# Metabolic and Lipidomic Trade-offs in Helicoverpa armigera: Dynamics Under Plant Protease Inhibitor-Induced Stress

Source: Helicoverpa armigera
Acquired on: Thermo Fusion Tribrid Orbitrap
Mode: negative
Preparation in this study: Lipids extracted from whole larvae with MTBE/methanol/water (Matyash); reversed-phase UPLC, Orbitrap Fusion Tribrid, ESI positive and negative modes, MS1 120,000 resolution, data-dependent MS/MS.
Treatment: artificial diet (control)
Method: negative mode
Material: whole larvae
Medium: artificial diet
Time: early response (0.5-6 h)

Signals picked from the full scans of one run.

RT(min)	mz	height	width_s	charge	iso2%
1.61	481.2573	1.1e4	17	-	-
1.61	461.3122	1.0e4	14	-	-
1.61	695.2162	9.1e3	16	-	-
1.64	269.2123	7.2e4	32	1	-
1.64	379.1561	5.7e4	23	1	-
1.64	680.3060	2.7e4	21	1	-
1.64	339.2540	1.7e4	32	-	-
1.64	618.2356	1.4e4	21	-	-
1.64	653.4278	1.0e4	24	-	-
1.67	588.2563	7.4e4	23	1	-
1.67	1116.5650	5.9e4	14	1	22
1.67	595.2620	5.9e4	17	1	-
1.67	595.2678	5.9e4	14	-	-
1.67	595.3168	4.1e4	23	-	-
1.67	544.2675	3.8e4	17	1	-
1.67	1138.5474	3.0e4	17	1	-
1.67	1160.5293	2.6e4	14	1	-
1.67	595.3267	2.1e4	12	-	-
1.67	907.4658	2.1e4	12	-	-
1.67	625.4150	2.0e4	14	-	-
1.67	461.2797	1.8e4	12	-	-
1.67	1085.5084	1.5e4	19	-	-
1.67	461.2543	1.4e4	23	-	-
1.67	525.2272	1.3e4	7	-	-
1.67	688.1822	1.1e4	23	-	-
1.67	445.2362	1.1e4	14	-	-
1.67	423.2760	1.1e4	37	-	-
1.67	438.2632	1.0e4	12	-	-
1.67	725.3170	9.4e3	24	-	-
1.67	281.2124	8.8e3	23	-	-
1.70	1112.6064	3.9e4	12	-	-
1.70	694.1993	3.2e4	26	-	-
1.70	788.5095	2.9e4	10	-	-
1.70	1063.5267	2.9e4	19	1	-
1.70	579.2849	2.4e4	16	-	-
1.70	650.2957	2.0e4	7	-	-
1.70	586.2911	1.9e4	10	-	-
1.70	428.3210	1.3e4	16	-	-
1.70	236.1054	1.3e4	11	-	-
1.73	1037.5856	8.7e4	10	1	-
